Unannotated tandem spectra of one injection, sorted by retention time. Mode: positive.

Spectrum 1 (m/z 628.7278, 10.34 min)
99.070: 16
117.088: 18
163.908: 19
166.117: 15
169.040: 15
195.087: 15
247.224: 16
255.141: 16
289.121: 17
313.179: 37
331.191: 16
342.170: 15
348.301: 15
351.715: 19
366.158: 15
380.732: 17
390.970: 15
408.263: 17
447.266: 15
467.274: 16
487.293: 16
503.304: 21
526.323: 16
574.378: 27
582.366: 18
625.424: 16
625.924: 17
628.725: 100

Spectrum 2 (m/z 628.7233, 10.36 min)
80.942: 8
99.072: 9
117.083: 13
158.098: 8
158.954: 8
173.095: 8
188.089: 12
208.957: 9
212.231: 12
249.098: 10
263.088: 9
351.199: 10
358.045: 8
375.218: 8
380.233: 9
389.234: 14
425.206: 9
426.055: 8
438.274: 9
461.265: 9
467.348: 10
545.333: 8
561.366: 9
578.870: 8
621.380: 11
622.378: 8
626.407: 9
628.726: 100

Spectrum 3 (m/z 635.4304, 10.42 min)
102.067: 5
113.054: 3
117.091: 4
133.098: 4
147.002: 5
153.096: 4
161.101: 3
186.878: 4
247.051: 3
284.957: 5
291.217: 7
331.196: 4
342.218: 4
363.242: 3
380.244: 4
438.278: 3
487.330: 3
496.832: 4
507.340: 3
509.309: 4
523.460: 4
525.320: 3
567.872: 3
577.586: 3
631.533: 4
633.439: 8
633.914: 4
635.431: 100

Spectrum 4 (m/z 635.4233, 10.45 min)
101.069: 5
102.061: 4
117.091: 6
124.047: 4
141.085: 4
148.040: 4
226.949: 4
234.814: 4
249.101: 4
314.197: 5
361.209: 4
375.215: 4
380.245: 4
380.730: 4
416.257: 5
498.776: 4
509.284: 4
510.285: 5
513.116: 5
569.992: 5
583.363: 4
605.364: 5
608.278: 5
612.905: 4
621.379: 4
631.129: 4
633.403: 7
635.421: 100

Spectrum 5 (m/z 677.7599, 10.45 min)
89.056: 15
108.083: 21
115.071: 14
133.084: 17
168.098: 14
201.121: 13
230.139: 14
233.176: 12
235.052: 14
255.139: 15
355.212: 16
365.209: 14
365.700: 14
389.230: 30
395.264: 14
400.267: 13
411.291: 14
419.246: 20
424.748: 13
431.255: 17
457.271: 16
496.319: 18
611.877: 16
656.122: 17
671.024: 13
671.425: 13
676.209: 13
677.767: 100

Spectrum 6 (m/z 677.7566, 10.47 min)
87.043: 12
87.056: 12
149.078: 12
157.098: 11
164.086: 14
175.124: 14
183.102: 11
197.778: 18
307.689: 11
380.215: 21
438.276: 12
445.753: 11
450.002: 13
467.780: 18
467.986: 13
469.294: 11
474.299: 12
496.305: 12
496.821: 13
525.331: 16
534.314: 11
554.368: 11
582.187: 11
583.356: 14
612.869: 11
622.385: 11
675.401: 12
677.756: 100

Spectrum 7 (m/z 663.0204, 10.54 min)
140.050: 9
157.085: 10
183.075: 9
253.211: 10
273.149: 9
309.145: 10
311.663: 9
322.178: 9
331.160: 13
376.185: 9
380.705: 11
389.193: 13
396.995: 10
397.205: 9
419.199: 10
448.017: 9
509.763: 10
554.294: 10
554.797: 9
563.293: 12
570.645: 10
575.661: 9
655.298: 10
659.376: 40
660.375: 35
661.369: 12
661.456: 12
663.029: 100

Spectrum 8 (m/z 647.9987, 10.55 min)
117.072: 12
139.050: 9
190.089: 11
233.136: 13
237.069: 9
286.296: 9
331.189: 9
342.164: 16
343.164: 13
351.170: 18
379.189: 9
379.220: 9
410.472: 10
445.202: 12
459.220: 11
488.589: 10
490.221: 11
496.252: 12
525.273: 15
551.286: 9
583.302: 16
634.939: 11
644.194: 11
647.999: 100

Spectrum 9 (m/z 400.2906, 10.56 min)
134.980: 6
135.059: 6
148.063: 7
160.067: 6
162.982: 7
165.095: 7
168.161: 6
172.110: 8
181.069: 6
186.999: 5
187.048: 6
189.087: 5
233.047: 8
258.063: 5
259.051: 5
266.131: 8
284.214: 6
285.227: 7
300.169: 5
309.136: 5
326.205: 5
329.142: 6
341.142: 5
359.716: 8
362.159: 6
393.267: 7
398.269: 7
400.292: 100

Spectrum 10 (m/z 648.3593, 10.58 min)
117.076: 9
139.067: 6
284.138: 6
313.155: 6
322.666: 10
371.192: 6
409.211: 10
416.462: 5
435.244: 5
447.238: 11
473.251: 9
496.250: 7
496.778: 11
525.787: 6
561.548: 6
577.306: 5
583.314: 10
612.333: 6
621.343: 10
624.648: 5
641.336: 5
643.704: 5
645.441: 5
648.360: 100

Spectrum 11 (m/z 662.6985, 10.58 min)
109.065: 12
117.079: 11
124.063: 12
146.075: 10
183.085: 10
205.084: 9
247.796: 9
371.187: 16
371.846: 10
403.203: 9
409.217: 14
444.697: 11
449.901: 10
458.752: 10
467.248: 13
486.015: 10
489.760: 10
517.272: 14
552.452: 10
554.828: 11
583.325: 10
612.835: 10
658.408: 11
660.113: 11
660.362: 10
660.562: 10
660.630: 18
662.700: 100

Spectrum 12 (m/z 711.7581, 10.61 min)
146.085: 8
186.125: 8
292.147: 8
314.235: 9
332.659: 9
337.170: 8
377.863: 9
389.219: 8
409.255: 12
438.285: 9
439.262: 8
447.265: 11
465.710: 8
496.294: 7
496.834: 9
505.299: 13
545.277: 8
555.851: 8
606.360: 9
637.350: 8
662.075: 7
669.399: 7
681.421: 13
689.394: 8
709.679: 11
709.918: 17
710.183: 15
711.755: 100

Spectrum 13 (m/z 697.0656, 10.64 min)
157.084: 9
215.119: 9
228.794: 10
302.670: 10
375.194: 14
409.728: 9
434.903: 9
438.244: 11
445.229: 9
449.915: 10
467.765: 9
477.250: 9
479.276: 12
492.755: 10
494.270: 9
496.274: 10
512.612: 9
518.771: 10
526.291: 9
554.307: 13
563.314: 12
620.764: 9
648.362: 9
648.707: 12
697.062: 100

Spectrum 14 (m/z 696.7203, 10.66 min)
80.045: 13
99.073: 13
133.069: 15
137.091: 11
186.100: 15
191.099: 10
291.817: 10
405.227: 12
409.218: 12
417.211: 11
434.881: 12
435.228: 10
438.243: 10
446.242: 10
468.250: 10
496.772: 10
503.257: 12
503.762: 11
511.848: 11
546.959: 10
583.316: 11
620.839: 12
635.328: 10
665.371: 10
690.075: 15
696.721: 100

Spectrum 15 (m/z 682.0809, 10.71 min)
117.084: 15
146.088: 24
161.108: 11
166.086: 11
186.113: 11
244.152: 17
333.200: 11
357.872: 12
371.212: 15
390.904: 13
396.897: 21
409.743: 12
416.243: 11
429.260: 12
465.260: 11
551.624: 14
563.346: 17
564.351: 12
605.717: 12
670.408: 14
670.908: 20
673.719: 11
676.782: 12
678.400: 14
679.397: 17
682.086: 100

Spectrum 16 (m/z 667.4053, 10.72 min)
90.969: 24
102.061: 19
115.069: 15
146.081: 17
146.907: 15
157.113: 15
168.095: 16
175.097: 24
175.118: 24
200.082: 14
215.135: 14
311.164: 16
315.173: 15
342.217: 17
344.182: 14
380.211: 15
383.694: 15
426.251: 16
437.238: 14
440.227: 15
458.268: 15
467.940: 18
555.334: 14
563.343: 15
596.598: 16
632.898: 18
641.405: 18
667.404: 100

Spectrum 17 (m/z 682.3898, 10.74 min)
177.807: 8
186.103: 13
215.118: 9
313.167: 10
340.685: 8
371.199: 12
380.700: 10
389.209: 9
409.727: 10
431.231: 13
435.244: 9
439.889: 8
461.257: 13
467.256: 15
505.280: 9
518.788: 11
525.294: 11
545.317: 12
612.345: 10
663.380: 10
666.093: 9
669.021: 9
670.372: 10
679.399: 8
680.570: 10
680.779: 13
680.847: 10
682.395: 100

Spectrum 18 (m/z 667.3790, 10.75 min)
80.045: 8
117.082: 13
133.069: 7
157.110: 7
233.160: 7
273.159: 7
278.144: 7
351.691: 7
380.704: 7
389.218: 9
392.104: 6
400.747: 8
409.221: 9
428.865: 6
435.232: 7
447.247: 9
465.452: 7
467.261: 9
478.576: 6
552.625: 7
563.388: 6
574.344: 7
583.337: 8
593.359: 7
602.488: 9
661.878: 7
667.382: 100

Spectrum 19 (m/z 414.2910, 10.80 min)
140.036: 6
196.876: 8
213.094: 6
223.050: 8
229.108: 6
232.078: 8
244.116: 8
251.065: 8
272.982: 7
273.146: 6
280.068: 6
314.695: 6
320.195: 6
325.115: 8
329.178: 7
344.157: 10
349.115: 6
352.137: 6
367.097: 6
368.103: 14
369.187: 6
375.204: 6
377.220: 6
381.712: 7
385.109: 7
398.261: 9
412.233: 7
414.291: 100

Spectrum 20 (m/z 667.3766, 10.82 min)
117.078: 4
157.105: 5
186.102: 4
255.126: 3
274.155: 3
380.182: 3
380.204: 3
400.208: 3
474.263: 3
496.264: 4
525.293: 4
529.526: 3
554.309: 5
563.313: 4
583.331: 5
613.355: 3
619.374: 3
621.347: 3
654.401: 3
662.072: 3
664.395: 4
667.378: 100

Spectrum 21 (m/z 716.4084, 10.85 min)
173.104: 18
216.908: 17
313.158: 25
327.197: 24
358.197: 18
361.193: 21
400.246: 18
409.219: 27
415.906: 26
453.240: 24
454.953: 17
467.246: 23
467.757: 17
496.275: 25
503.275: 17
506.282: 21
512.596: 18
513.303: 17
525.287: 20
532.285: 17
667.730: 23
668.362: 18
689.118: 18
690.920: 23
699.401: 31
713.658: 34
714.144: 20
716.409: 100

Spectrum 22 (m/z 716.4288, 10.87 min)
194.988: 16
255.136: 16
313.169: 10
358.198: 10
358.857: 10
397.210: 10
409.232: 21
415.893: 10
435.251: 17
438.749: 22
447.256: 14
455.546: 9
495.336: 9
518.301: 10
526.785: 10
554.327: 13
591.836: 10
612.366: 14
627.369: 16
634.381: 12
667.739: 20
670.892: 12
686.749: 11
703.831: 10
713.424: 10
713.668: 15
714.170: 10
716.427: 100

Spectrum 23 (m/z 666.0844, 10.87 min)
115.071: 49
158.948: 52
175.124: 54
273.168: 66
312.159: 40
313.174: 50
350.174: 39
381.713: 40
389.224: 58
409.736: 51
438.800: 43
496.297: 76
496.781: 40
503.275: 45
524.830: 40
525.310: 54
526.298: 45
545.314: 40
554.820: 46
583.333: 47
632.912: 39
635.859: 51
662.698: 48
663.384: 100
663.422: 49
663.897: 48

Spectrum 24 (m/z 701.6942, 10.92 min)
90.961: 8
186.091: 7
188.120: 6
233.134: 7
283.118: 7
373.162: 7
402.703: 6
409.708: 12
430.189: 8
438.227: 12
438.707: 7
446.528: 7
448.483: 7
454.557: 7
458.226: 8
491.225: 8
496.250: 9
531.934: 11
537.252: 7
574.786: 12
583.297: 7
585.260: 7
609.325: 7
686.350: 7
697.750: 7
698.879: 7
699.601: 11
701.690: 100

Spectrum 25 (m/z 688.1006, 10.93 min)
157.053: 24
168.081: 24
199.063: 25
377.177: 28
400.190: 26
416.190: 25
438.206: 29
447.213: 30
467.274: 29
482.228: 34
495.240: 30
496.732: 33
499.718: 27
512.595: 28
561.260: 33
615.456: 27
628.980: 24
641.831: 35
667.671: 58
679.361: 29
685.317: 55
685.836: 26
686.006: 78
686.349: 100
686.521: 25
688.093: 74

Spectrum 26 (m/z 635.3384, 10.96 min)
115.057: 6
124.060: 7
158.936: 7
178.090: 9
228.930: 6
251.005: 7
257.056: 6
265.866: 8
315.137: 8
402.681: 6
408.173: 9
420.864: 6
448.225: 7
462.352: 6
463.036: 6
483.718: 6
495.205: 6
509.224: 6
509.270: 7
525.789: 6
536.255: 7
546.262: 7
555.256: 7
609.318: 6
619.191: 6
628.300: 8
633.317: 6
635.339: 100

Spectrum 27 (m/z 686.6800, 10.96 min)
102.052: 7
108.998: 7
168.075: 7
223.769: 8
230.093: 7
247.784: 7
313.150: 9
322.137: 11
351.171: 8
357.842: 8
375.171: 10
380.177: 7
408.695: 8
409.187: 8
410.920: 7
446.547: 8
473.566: 8
474.224: 9
488.726: 7
496.238: 13
531.579: 8
537.254: 8
584.792: 10
589.941: 8
621.303: 8
670.857: 8
685.143: 8
686.680: 100

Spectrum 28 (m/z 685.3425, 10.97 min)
117.076: 12
175.108: 13
311.934: 8
322.655: 10
332.846: 9
342.169: 12
380.201: 10
409.706: 11
438.220: 11
445.731: 8
447.231: 14
467.240: 17
488.931: 8
506.257: 7
517.285: 8
521.208: 8
525.779: 12
554.301: 9
561.960: 7
563.299: 8
612.330: 10
632.694: 7
641.336: 8
651.653: 8
679.364: 14
682.382: 7
685.339: 100

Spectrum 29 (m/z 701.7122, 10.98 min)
117.076: 13
145.088: 9
175.111: 8
186.096: 8
209.112: 9
241.090: 8
357.843: 9
371.232: 8
395.875: 9
435.230: 9
459.236: 8
467.241: 17
487.245: 9
506.608: 8
532.776: 8
540.262: 8
612.335: 11
619.558: 9
648.329: 9
659.588: 8
685.363: 8
688.361: 9
698.401: 10
698.889: 8
699.573: 8
699.761: 11
699.880: 19
701.711: 100

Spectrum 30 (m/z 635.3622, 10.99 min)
90.962: 11
193.117: 9
196.985: 10
204.015: 10
217.089: 9
225.797: 11
235.996: 10
237.082: 12
264.066: 11
320.868: 12
326.185: 10
343.175: 10
361.159: 9
377.903: 12
387.304: 10
453.960: 13
455.232: 10
497.269: 13
498.977: 11
510.243: 11
523.293: 10
532.771: 10
578.244: 9
631.274: 11
633.284: 11
633.328: 13
633.380: 20
635.363: 100

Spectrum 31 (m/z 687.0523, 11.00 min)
175.112: 6
351.182: 6
389.212: 4
409.214: 10
419.883: 4
447.232: 4
467.266: 5
467.753: 4
503.255: 7
545.292: 7
605.337: 4
612.333: 5
623.345: 4
638.056: 4
671.405: 4
683.974: 4
685.195: 4
685.354: 63
687.052: 100

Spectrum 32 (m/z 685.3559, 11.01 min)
117.077: 6
175.109: 10
184.096: 5
253.139: 5
313.162: 8
314.167: 6
351.685: 6
380.200: 15
389.205: 7
409.218: 8
429.231: 9
438.235: 7
447.233: 6
467.251: 7
496.271: 7
497.775: 6
505.270: 6
525.284: 7
621.341: 5
679.380: 6
682.703: 7
683.353: 6
685.352: 100

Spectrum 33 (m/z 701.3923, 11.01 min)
137.087: 7
149.066: 7
158.949: 9
254.130: 8
307.915: 7
346.169: 8
357.857: 9
389.198: 11
402.706: 7
409.220: 11
431.774: 7
433.224: 10
447.255: 11
448.694: 7
458.246: 7
467.250: 11
467.743: 8
473.920: 7
494.273: 7
503.263: 7
545.654: 8
551.287: 7
554.793: 15
571.144: 7
640.348: 7
685.592: 7
699.398: 8
701.396: 100

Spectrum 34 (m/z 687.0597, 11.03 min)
117.079: 5
157.091: 3
273.162: 5
305.835: 3
342.679: 3
343.183: 3
351.194: 3
371.192: 3
380.209: 4
389.213: 4
429.245: 4
438.237: 4
438.737: 4
447.247: 3
467.261: 6
525.297: 4
525.792: 4
545.966: 3
554.315: 4
563.321: 3
621.335: 4
634.362: 3
679.382: 4
685.363: 17
687.061: 100

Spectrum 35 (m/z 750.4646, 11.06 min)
136.070: 10
157.092: 10
215.107: 9
322.183: 10
342.195: 11
379.227: 10
417.240: 11
435.957: 13
448.276: 11
496.794: 14
565.349: 12
567.303: 10
577.834: 10
619.699: 10
639.058: 11
663.427: 12
701.760: 14
702.089: 17
713.438: 11
718.689: 10
729.440: 9
734.856: 10
735.708: 9
735.962: 10
737.229: 10
738.455: 12
747.874: 10
750.470: 100

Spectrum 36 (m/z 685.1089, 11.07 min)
146.092: 61
158.956: 48
175.126: 45
237.143: 42
276.168: 44
278.910: 49
343.206: 60
351.202: 93
371.221: 77
380.218: 75
409.241: 67
409.742: 47
447.268: 54
467.277: 54
506.300: 44
508.658: 42
525.821: 68
569.834: 41
571.354: 41
666.098: 51
670.922: 58
679.410: 100
680.415: 49
681.453: 58

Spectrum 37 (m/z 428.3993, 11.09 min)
83.012: 5
90.973: 5
107.967: 4
137.132: 5
146.925: 5
163.003: 5
211.967: 4
227.032: 6
233.063: 4
233.095: 4
242.065: 4
244.173: 5
261.113: 4
264.090: 4
273.029: 5
290.106: 5
291.130: 4
295.119: 4
312.153: 4
318.855: 5
327.241: 4
354.180: 4
357.901: 5
386.272: 5
403.854: 5
407.209: 4
413.378: 6
428.400: 100

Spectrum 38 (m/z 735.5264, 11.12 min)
158.967: 11
186.137: 8
209.813: 8
327.891: 7
331.226: 8
336.212: 8
337.226: 10
337.891: 11
366.245: 7
373.259: 7
409.277: 9
447.308: 7
466.303: 7
474.010: 8
489.358: 10
489.847: 7
507.017: 9
518.867: 10
525.860: 8
551.126: 7
597.396: 7
664.202: 8
664.464: 8
687.173: 13
687.497: 15
705.843: 8
721.008: 8
735.524: 100

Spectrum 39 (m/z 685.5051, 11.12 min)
108.086: 55
157.109: 52
243.157: 50
255.184: 56
284.696: 48
296.872: 48
313.214: 90
331.227: 51
343.241: 82
371.260: 56
380.259: 93
380.773: 48
409.280: 100
438.311: 75
447.308: 59
496.345: 76
496.846: 67
505.348: 50
506.874: 58
545.390: 93
569.129: 58
582.908: 50
593.898: 52
679.482: 54
683.476: 62

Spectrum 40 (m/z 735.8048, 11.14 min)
117.088: 12
162.994: 9
177.110: 8
244.156: 8
276.153: 8
431.761: 11
467.786: 14
481.302: 8
482.297: 8
511.821: 12
525.323: 9
583.369: 8
594.584: 10
598.878: 9
629.333: 10
686.772: 10
687.095: 19
687.106: 10
687.126: 16
714.417: 10
725.442: 12
731.924: 8
732.657: 8
732.758: 9
733.253: 11
733.472: 8
733.691: 10
735.798: 100

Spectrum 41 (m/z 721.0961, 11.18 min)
124.068: 11
175.099: 17
186.111: 16
233.159: 13
245.141: 11
255.130: 13
294.919: 9
313.169: 11
322.161: 10
342.190: 11
351.196: 10
377.208: 11
389.228: 17
447.260: 11
468.272: 10
526.296: 11
547.312: 12
590.006: 9
679.402: 13
708.920: 15
710.578: 11
716.227: 10
718.418: 11
718.809: 10
719.012: 18
719.225: 9
719.420: 11
721.095: 100

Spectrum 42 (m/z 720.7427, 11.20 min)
184.114: 8
210.085: 8
255.027: 7
313.158: 8
314.154: 7
375.197: 7
389.194: 8
391.183: 7
405.206: 10
406.889: 8
438.754: 10
459.925: 8
496.266: 11
518.289: 13
525.287: 13
554.295: 8
584.317: 7
591.010: 8
595.998: 7
611.319: 7
614.877: 7
641.856: 8
699.386: 7
703.661: 8
718.801: 7
718.993: 8
719.030: 8
720.741: 100

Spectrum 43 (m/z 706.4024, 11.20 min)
144.059: 12
146.087: 12
186.100: 17
190.099: 11
198.970: 10
273.159: 11
273.202: 11
371.201: 14
377.206: 11
380.209: 16
424.194: 13
426.728: 11
427.118: 12
429.234: 16
438.750: 12
450.257: 11
467.794: 11
543.316: 11
575.642: 11
603.348: 11
656.347: 11
674.359: 12
679.385: 12
702.660: 11
703.380: 17
703.636: 21
703.877: 11
706.403: 100

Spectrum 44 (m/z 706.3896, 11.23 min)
117.072: 6
153.081: 7
157.098: 8
278.897: 6
321.177: 6
322.157: 8
338.179: 6
380.195: 9
431.216: 7
437.135: 7
438.231: 12
447.237: 10
448.752: 6
467.243: 8
473.914: 6
503.757: 6
505.267: 11
525.286: 11
563.311: 7
671.361: 10
679.373: 6
681.655: 6
691.682: 6
703.138: 11
703.929: 6
704.127: 6
706.389: 100

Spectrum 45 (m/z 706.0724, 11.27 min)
99.069: 3
117.078: 3
255.130: 5
313.666: 3
380.197: 4
389.206: 3
409.219: 9
438.240: 3
447.243: 4
449.909: 3
454.917: 5
459.912: 2
495.279: 4
525.788: 5
533.283: 3
545.304: 2
583.337: 6
621.360: 3
622.346: 3
677.826: 3
699.405: 4
702.887: 3
703.384: 3
703.659: 4
703.897: 4
704.134: 3
704.405: 4
706.072: 100

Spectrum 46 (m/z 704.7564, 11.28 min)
117.077: 66
182.890: 59
244.134: 92
255.132: 80
273.162: 77
279.116: 70
342.181: 99
409.222: 86
409.724: 80
438.743: 58
467.245: 98
496.767: 72
503.274: 92
505.276: 59
520.548: 62
546.312: 95
554.314: 61
555.311: 82
563.324: 58
583.824: 69
621.340: 67
621.379: 84
670.374: 68
679.388: 84
692.384: 59
701.581: 99
702.401: 61
702.901: 100

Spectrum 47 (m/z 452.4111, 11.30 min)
85.086: 15
141.043: 10
144.114: 10
165.999: 12
169.161: 11
175.971: 11
200.166: 32
237.077: 10
242.200: 11
247.976: 10
248.991: 12
269.992: 10
271.114: 11
280.249: 11
284.251: 18
287.169: 16
299.145: 10
309.891: 14
315.143: 15
316.147: 19
327.012: 11
342.383: 15
364.142: 11
392.142: 10
408.978: 11
450.245: 11
450.329: 16
452.411: 100

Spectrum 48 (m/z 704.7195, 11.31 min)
128.944: 29
175.107: 46
291.173: 31
331.167: 35
371.178: 30
380.192: 42
380.681: 39
409.204: 30
409.702: 32
447.225: 59
467.232: 54
467.739: 44
477.726: 28
493.247: 28
496.252: 44
525.754: 42
545.284: 28
554.280: 57
563.291: 46
583.298: 80
583.790: 28
612.312: 39
641.320: 36
670.355: 32
699.375: 36
702.362: 100
702.615: 38

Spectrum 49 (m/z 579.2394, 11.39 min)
90.957: 10
163.041: 10
173.982: 9
189.010: 8
199.015: 10
200.977: 8
246.027: 8
255.011: 11
270.097: 10
315.118: 9
323.137: 9
327.164: 15
328.166: 33
335.975: 10
341.172: 9
345.142: 15
351.180: 9
373.165: 10
374.166: 9
375.170: 13
403.059: 8
417.188: 10
424.037: 9
443.160: 12
444.112: 10
445.173: 11
453.116: 13
579.237: 100

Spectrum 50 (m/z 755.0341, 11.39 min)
140.046: 12
171.030: 14
185.079: 13
215.113: 14
252.113: 11
259.126: 12
262.110: 13
313.123: 13
389.162: 15
403.139: 13
438.151: 11
438.216: 11
473.884: 11
532.259: 12
552.250: 13
554.260: 12
633.538: 12
679.318: 11
688.323: 11
706.002: 36
706.345: 21
706.683: 19
713.609: 12
720.694: 12
750.059: 12
752.979: 12
753.132: 16
755.034: 100

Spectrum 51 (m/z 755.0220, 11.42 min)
155.034: 9
247.771: 9
250.967: 11
285.123: 9
379.162: 9
395.662: 14
435.191: 9
438.201: 10
438.697: 9
453.190: 10
455.211: 9
467.215: 10
491.086: 9
500.202: 10
511.211: 11
525.238: 10
547.253: 10
575.599: 12
627.278: 9
668.636: 10
676.839: 9
707.355: 9
736.303: 9
751.586: 9
752.862: 9
752.982: 9
753.277: 11
755.020: 100

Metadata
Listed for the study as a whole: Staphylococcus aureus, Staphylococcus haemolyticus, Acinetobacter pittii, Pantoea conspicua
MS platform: maXis
Preparation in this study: 50% MeOH extraction of bacterial isolates; C18 reversed-phase UHPLC, Bruker maXis Impact QTOF, positive mode LC-MS/MS, 5 uL injection.
This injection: extract: 50% methanol; material: bacterial isolate extract; method: C18 reversed phase, positive mode, maXis Impact
Data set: Metabolome vs Metagenome Project
